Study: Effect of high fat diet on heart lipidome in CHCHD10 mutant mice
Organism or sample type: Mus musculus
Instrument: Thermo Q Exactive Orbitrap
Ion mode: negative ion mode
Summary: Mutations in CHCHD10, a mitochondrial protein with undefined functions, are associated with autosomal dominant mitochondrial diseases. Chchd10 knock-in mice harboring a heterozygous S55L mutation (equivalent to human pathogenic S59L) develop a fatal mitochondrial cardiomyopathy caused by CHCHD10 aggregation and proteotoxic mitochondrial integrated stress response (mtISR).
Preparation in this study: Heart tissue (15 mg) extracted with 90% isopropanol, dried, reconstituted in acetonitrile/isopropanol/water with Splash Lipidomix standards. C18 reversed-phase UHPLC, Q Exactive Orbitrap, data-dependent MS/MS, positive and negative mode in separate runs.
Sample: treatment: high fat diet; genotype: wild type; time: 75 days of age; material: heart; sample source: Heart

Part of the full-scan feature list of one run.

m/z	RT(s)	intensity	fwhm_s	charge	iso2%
986.170	1176	1.2e5	8	2	-
1488.138	1177	2.3e5	7	1	66
1580.161	1177	2.0e5	17	-	-
1562.151	1177	2.0e5	10	1	-
1379.975	1177	1.1e5	8	2	-
1038.593	1177	1.0e5	13	-	-
831.972	1178	2.2e5	8	2	-
746.572	1178	2.1e5	12	1	-
1509.175	1180	3.5e5	8	1	47
208.405	1180	2.0e5	12	-	-
833.248	1180	2.0e5	10	1	-
1019.541	1180	1.3e5	9	-	-
208.280	1180	5.8e4	10	-	-
908.639	1181	4.8e5	25	1	-
208.155	1181	4.2e5	12	-	-
916.571	1181	3.2e5	13	1	-
884.578	1181	2.2e5	14	-	-
962.567	1181	2.2e5	12	1	-
1535.188	1181	1.7e5	7	-	-
890.563	1181	1.3e5	14	-	-
1355.843	1182	3.3e5	10	1	-
1037.588	1182	1.4e5	12	-	-
233.154	1182	9.9e4	12	-	-
601.516	1183	2.7e5	12	1	-
1562.261	1183	2.1e5	6	1	50
703.550	1183	1.9e5	10	-	-
973.689	1183	1.2e5	10	-	-
939.605	1183	9.9e4	16	-	-
652.514	1183	9.7e4	7	-	-
946.586	1183	9.5e4	15	-	-
650.951	1183	7.6e4	18	-	-
793.600	1184	4.4e5	10	-	-
968.583	1184	2.1e5	30	1	-
756.555	1184	1.9e5	12	-	-
821.589	1184	8.6e4	8	-	-
200.910	1184	7.4e4	8	-	-
801.613	1185	6.9e4	5	-	-
907.628	1185	6.7e4	8	-	-
1582.179	1187	4.6e5	9	1	56
795.636	1187	1.9e5	12	-	-
845.632	1187	1.2e5	12	-	-
1357.847	1187	9.7e4	9	-	-
988.697	1187	9.0e4	12	-	-
1482.907	1187	8.9e4	10	1	-
923.648	1188	3.6e5	15	1	-
1553.201	1188	3.0e5	8	1	-
1515.157	1188	2.2e5	7	1	-
872.656	1188	1.9e5	14	-	-
798.602	1188	1.7e5	12	1	-
757.558	1188	1.2e5	8	-	-
1546.121	1188	9.3e4	7	-	-
891.570	1188	7.1e4	12	-	-
906.626	1188	6.3e4	10	-	-
848.596	1189	2.4e5	13	-	-
769.620	1189	1.9e5	10	-	-
1523.128	1189	1.5e5	7	-	-
1537.207	1189	1.3e5	7	-	-
821.553	1189	1.0e5	9	-	-
1485.174	1189	9.8e4	7	1	-
1548.132	1189	9.4e4	7	-	-
878.535	1189	7.4e4	14	-	-
892.553	1189	6.8e4	5	-	-
942.584	1189	5.9e4	16	-	-
875.615	1190	5.0e5	13	1	15
846.562	1190	2.8e5	19	1	-
866.592	1190	2.8e5	14	1	-
868.606	1190	1.8e5	12	1	-
857.565	1190	1.4e5	10	-	-
1263.773	1190	1.4e5	16	-	-
664.515	1190	1.2e5	9	-	-
930.548	1190	1.1e5	13	1	-
1590.154	1190	8.9e4	6	-	-
1512.193	1190	8.5e4	14	-	-
815.558	1190	5.5e4	7	-	-
897.633	1191	4.5e5	15	1	19
795.540	1191	3.3e5	9	1	-
586.497	1191	3.2e5	10	1	30
1233.734	1191	2.0e5	19	1	-
879.548	1191	1.8e5	13	1	-
994.599	1191	1.3e5	12	1	-
892.608	1191	1.0e5	12	-	-
924.529	1191	6.4e4	8	-	-
988.582	1191	6.2e4	9	-	-
811.526	1192	2.0e5	12	1	-
535.521	1192	1.4e5	10	1	-
819.616	1192	1.4e5	12	-	-
1257.733	1192	1.3e5	14	1	-
842.630	1192	8.9e4	13	1	-
861.714	1192	6.5e4	9	1	-
1547.125	1192	5.8e4	6	-	-
943.601	1193	1.0e5	12	-	-
862.520	1193	9.2e4	8	1	-
626.538	1193	9.0e4	8	1	-
722.606	1193	7.4e4	12	-	-
643.527	1193	7.3e4	14	-	-
665.517	1193	6.7e4	5	-	-
770.624	1193	5.5e4	10	-	-
890.631	1195	1.2e5	9	1	-
1173.735	1195	1.0e5	14	1	-
681.525	1195	8.5e4	9	-	-
985.572	1195	7.4e4	12	-	-
675.537	1195	7.2e4	6	-	-
550.520	1195	6.6e4	7	-	-
847.697	1195	5.1e4	12	1	-
1261.767	1196	5.1e5	19	1	-
645.543	1196	3.7e5	11	1	-
866.630	1196	2.7e5	12	1	-
695.505	1196	2.6e5	10	1	-
965.620	1196	9.9e4	10	1	-
896.640	1196	9.6e4	9	-	-
625.554	1196	8.7e4	10	1	-
915.626	1196	5.3e4	8	-	-
1347.812	1196	5.3e4	7	1	-
991.635	1196	4.9e4	10	-	-
628.553	1197	4.5e5	12	1	-
1331.820	1197	1.3e5	9	1	38
789.547	1197	1.2e5	32	-	-
888.604	1197	1.0e5	17	1	-
618.525	1197	1.0e5	12	1	-
760.566	1197	8.3e4	7	1	-
851.519	1197	7.8e4	11	1	-
1036.572	1197	5.1e4	7	-	-
886.520	1197	4.8e4	18	-	-
825.607	1198	3.2e5	9	1	17
722.551	1198	8.9e4	9	-	-
870.565	1198	7.1e4	7	-	-
922.580	1198	5.0e4	13	-	-
696.541	1198	4.9e4	7	-	-
980.525	1199	5.8e4	7	-	-
1561.207	1199	4.7e4	7	-	-
622.543	1200	4.7e5	9	1	9
861.540	1200	4.4e5	9	-	-
912.536	1200	2.6e5	8	1	21
839.560	1200	2.4e5	12	1	-
612.514	1200	1.0e5	8	-	-
929.528	1200	8.3e4	9	-	-
906.517	1200	7.4e4	7	-	-
902.512	1200	4.8e4	14	-	-
639.533	1202	4.2e5	9	1	-
1034.739	1202	1.0e5	11	1	-
1554.129	1202	8.4e4	8	1	50
1135.720	1202	7.8e4	20	1	-
1259.747	1202	7.7e4	16	-	-
1199.797	1202	6.4e4	5	1	-
906.631	1202	5.3e4	13	-	-
729.565	1203	3.9e5	11	1	-
918.661	1203	3.0e5	11	1	18
786.528	1203	2.6e5	11	1	-
842.533	1203	2.3e5	25	1	-
803.521	1203	1.5e5	12	1	25
601.516	1203	9.2e4	9	1	-
1544.104	1203	9.1e4	8	1	-
582.511	1203	8.7e4	12	-	-
703.565	1203	8.5e4	8	1	-
766.571	1203	7.5e4	18	1	-
1522.122	1204	2.1e5	8	1	54
715.577	1204	1.1e5	11	1	-
896.506	1204	8.3e4	12	-	-
686.575	1204	8.1e4	8	-	-
599.501	1204	7.8e4	12	-	-
1496.108	1204	7.1e4	11	1	94
767.606	1204	6.2e4	11	-	-
1512.101	1205	1.6e5	9	1	47
1532.164	1205	1.2e5	12	1	53
821.553	1205	8.2e4	13	-	-
870.500	1205	6.6e4	11	-	-
942.504	1205	6.4e4	11	1	-
1521.110	1205	6.2e4	11	-	-
1464.103	1205	6.1e4	6	1	-
820.588	1206	5.2e5	11	1	-
807.552	1206	4.4e5	11	1	13
880.531	1206	4.4e5	11	1	14
1490.118	1206	3.4e5	7	1	50
828.519	1206	1.5e5	11	-	-
862.562	1206	1.4e5	11	-	-
874.510	1206	1.2e5	11	1	-
948.519	1206	1.1e5	11	1	-
931.492	1206	7.8e4	9	1	-
931.640	1206	7.5e4	9	1	-
864.513	1206	5.2e4	7	-	-
892.643	1208	3.0e5	12	1	-
802.516	1208	2.1e5	12	-	-
1163.743	1208	2.1e5	19	-	-
897.521	1208	1.7e5	12	1	-
1008.724	1208	1.1e5	9	1	-
1178.782	1208	8.4e4	9	-	-
909.643	1208	7.6e4	12	-	-
965.509	1208	5.9e4	14	-	-
993.686	1208	5.4e4	5	-	-
889.483	1208	5.2e4	7	-	-
845.508	1208	5.1e4	11	-	-
868.645	1209	3.2e5	11	1	-
976.697	1209	1.6e5	11	1	30
943.673	1209	1.2e5	11	1	-
1520.105	1209	6.1e4	12	-	-
764.561	1210	4.8e5	11	1	-
714.546	1210	1.6e5	11	1	-
760.567	1210	5.0e4	8	-	-
892.680	1210	5.0e4	12	-	-
914.612	1211	1.6e5	12	1	-
863.614	1211	9.9e4	13	1	-
832.545	1211	6.0e4	7	-	-
675.538	1212	5.8e4	9	-	-
838.561	1213	3.2e5	12	-	-
1152.765	1213	1.5e5	8	1	28
1586.953	1213	1.5e5	11	1	50
855.549	1213	1.1e5	11	1	-
873.635	1213	7.2e4	15	1	-
906.549	1213	5.6e4	8	1	-
952.630	1213	5.2e4	8	-	-
790.599	1215	4.4e5	9	1	19
910.656	1215	3.8e5	11	1	-
857.676	1215	3.2e5	12	1	14
866.629	1215	1.4e5	9	1	-
1294.708	1215	1.1e5	18	-	-
1369.859	1215	8.0e4	11	1	36
698.550	1215	7.2e4	9	1	-
1164.749	1215	6.0e4	25	-	-
917.658	1215	5.9e4	8	-	-
1293.694	1215	5.3e4	13	-	-
822.636	1215	5.2e4	9	1	-
816.614	1216	2.8e5	11	-	-
1183.719	1216	8.8e4	18	1	-
873.674	1216	5.6e4	8	1	-
1251.719	1216	5.2e4	11	1	-
1002.712	1216	4.7e4	11	1	-
953.621	1217	1.2e5	9	1	-
632.886	1217	1.2e5	29	-	-
807.618	1217	1.0e5	8	1	60
902.623	1217	8.8e4	9	1	-
600.897	1217	7.7e4	13	-	-
913.570	1217	7.2e4	9	-	-
964.569	1217	6.3e4	9	1	-
1345.709	1217	6.1e4	15	1	-
1267.691	1217	5.0e4	14	-	-
298.157	1217	4.9e4	15	-	-
231.932	1218	3.9e5	42	-	-
634.882	1218	2.9e5	25	1	31
834.636	1218	2.9e5	7	1	22
896.580	1218	2.6e5	9	1	23
1277.721	1218	2.4e5	11	1	32
265.148	1218	1.4e5	16	-	-
602.892	1218	1.3e5	27	1	42
1225.707	1218	1.3e5	21	1	43
757.620	1218	1.2e5	9	1	-
633.886	1218	1.1e5	27	-	-
852.656	1218	1.1e5	8	1	-
1272.723	1218	1.1e5	16	1	-
593.373	1218	1.1e5	7	2	-
869.614	1218	9.3e4	9	1	-
1295.715	1218	8.1e4	16	1	-
1240.662	1218	7.6e4	18	1	-
933.038	1218	7.1e4	6	2	-
979.696	1218	6.8e4	7	2	-
1271.703	1218	6.8e4	18	-	-
601.896	1218	6.6e4	14	-	-
993.206	1218	6.2e4	7	-	-
1193.742	1218	6.1e4	13	1	-
736.567	1218	5.2e4	6	-	-
570.902	1218	4.7e4	18	-	-
313.165	1219	5.0e4	34	-	-
1238.770	1220	4.3e5	23	-	-
886.541	1220	1.3e5	13	-	-
1575.227	1220	7.3e4	7	1	95
1000.525	1220	6.6e4	15	-	-
869.681	1220	6.6e4	9	-	-
826.642	1220	5.8e4	7	1	-
248.922	1220	5.7e4	33	-	-
1219.755	1220	4.9e4	8	1	-
938.552	1222	3.8e5	13	1	-
955.543	1222	1.2e5	14	1	-
900.553	1222	9.2e4	11	1	-
200.647	1222	6.9e4	8	-	-
965.510	1222	6.6e4	6	1	-
783.637	1222	6.5e4	11	1	-
1551.225	1222	6.5e4	7	1	-
960.671	1222	6.2e4	9	-	-
990.511	1222	6.0e4	13	-	-
847.658	1222	5.8e4	8	-	-
920.677	1222	5.0e4	9	1	-
1582.158	1223	3.6e5	8	1	54
865.572	1223	2.8e5	20	1	-
894.662	1223	2.4e5	14	1	-
932.538	1223	1.5e5	13	1	-
912.654	1223	1.4e5	26	-	-
842.629	1223	6.5e4	11	-	-
954.526	1223	5.9e4	8	-	-
989.510	1223	5.4e4	10	-	-
989.661	1223	4.8e4	6	1	-
841.573	1224	2.9e5	10	1	-
836.537	1224	2.0e5	15	1	-
1558.157	1224	1.8e5	8	1	60
908.534	1224	1.1e5	10	1	-
965.660	1224	6.7e4	7	-	-
1580.139	1224	6.6e4	9	1	-
1236.753	1225	3.7e5	25	-	-
862.537	1225	1.9e5	12	-	-
876.551	1225	7.6e4	10	-	-
1007.547	1225	6.7e4	13	-	-
740.562	1225	6.6e4	11	1	-
903.525	1225	5.7e4	13	-	-
976.523	1225	4.8e4	13	-	-
914.551	1226	3.6e5	13	1	-
860.537	1226	1.9e5	15	-	-
809.603	1226	7.1e4	6	-	-
982.539	1227	9.0e4	13	1	-
860.600	1227	7.4e4	9	-	-
904.525	1227	7.2e4	12	-	-
930.526	1227	6.8e4	15	-	-
948.529	1227	6.4e4	12	-	-
926.510	1227	4.7e4	8	-	-
1239.780	1229	4.5e5	19	1	25
868.645	1229	4.0e5	10	1	22
724.520	1229	3.7e5	10	1	-
1344.119	1229	3.2e5	7	1	49
1368.119	1229	2.8e5	7	1	57
818.628	1229	2.4e5	7	1	-
751.622	1229	2.1e5	10	1	-
709.459	1229	2.0e5	9	1	-
654.571	1229	1.8e5	5	-	-
890.729	1229	1.7e5	9	1	-
876.716	1229	1.7e5	8	1	-
1263.779	1229	1.6e5	19	1	34
904.745	1229	1.4e5	9	1	-
931.542	1229	1.3e5	13	-	-
858.721	1229	1.2e5	7	1	-
1006.538	1229	9.6e4	13	-	-
705.464	1229	9.0e4	8	-	-
699.430	1229	8.8e4	10	-	-
652.553	1229	7.1e4	5	-	-
999.528	1229	6.5e4	12	-	-
1320.722	1229	6.1e4	12	1	-
862.698	1229	5.9e4	8	1	-
692.450	1229	5.9e4	8	-	-
1023.527	1229	5.8e4	14	-	-
663.518	1229	5.5e4	5	-	-
689.402	1230	1.9e5	8	1	73
725.380	1230	1.1e5	7	1	88
1303.735	1230	9.8e4	9	1	-
1166.057	1230	9.7e4	7	1	65
934.657	1230	7.9e4	9	1	-
928.523	1230	7.8e4	5	-	-
710.535	1230	6.6e4	10	-	-
742.418	1230	6.0e4	5	-	-
774.580	1230	4.9e4	10	-	-
627.490	1231	9.9e4	12	-	-
979.637	1231	7.8e4	15	-	-
600.464	1231	6.2e4	8	-	-
777.447	1231	5.6e4	6	-	-
1175.753	1231	5.4e4	25	1	-
1016.727	1232	4.6e5	9	1	25
820.587	1232	1.8e5	11	1	-
916.563	1232	1.5e5	18	1	-
595.544	1232	1.1e5	8	1	-
662.514	1232	7.9e4	9	-	-
1347.135	1232	7.5e4	9	-	-
1085.718	1232	7.0e4	7	-	-
712.567	1232	6.6e4	9	1	-
1260.752	1232	6.3e4	12	-	-
1084.715	1232	6.0e4	8	-	-
1033.717	1232	6.0e4	11	-	-
681.534	1232	5.4e4	12	-	-
393.172	1233	6.5e4	12	-	-
984.552	1233	6.0e4	15	1	-
848.579	1234	4.8e5	9	1	-
872.580	1234	4.1e5	14	1	22
889.570	1234	1.9e5	11	1	-
867.587	1234	8.2e4	15	-	-
933.557	1234	7.8e4	7	-	-
636.514	1234	6.0e4	8	-	-
662.574	1236	4.8e5	12	1	12
590.551	1236	3.6e5	12	1	-
758.572	1236	2.7e5	9	1	18
940.567	1236	1.7e5	11	1	-
652.546	1236	1.1e5	12	-	-
843.590	1236	1.0e5	9	1	-
715.418	1236	8.9e4	6	1	86
762.603	1236	7.1e4	6	-	-
957.558	1236	7.0e4	8	-	-
902.730	1236	6.8e4	8	1	-
826.562	1236	6.8e4	13	-	-
916.745	1236	5.9e4	6	-	-
1008.555	1236	5.7e4	7	-	-
822.604	1237	3.9e5	9	1	-
796.587	1237	3.7e5	9	1	16
679.564	1237	3.5e5	13	1	-
1007.701	1237	1.6e5	8	1	-
1058.698	1237	1.4e5	8	1	-
944.707	1237	7.5e4	9	-	-
725.446	1237	5.9e4	7	-	-
735.475	1238	8.1e4	11	1	-
945.617	1238	6.5e4	9	-	-
1022.737	1238	4.9e4	5	-	-
813.540	1239	1.1e5	14	-	-
770.533	1239	1.0e5	11	-	-
980.682	1239	9.4e4	7	1	45
777.638	1239	9.1e4	13	-	-
1558.158	1239	7.7e4	6	1	-
1371.136	1239	6.6e4	19	1	-
787.523	1239	5.7e4	10	-	-
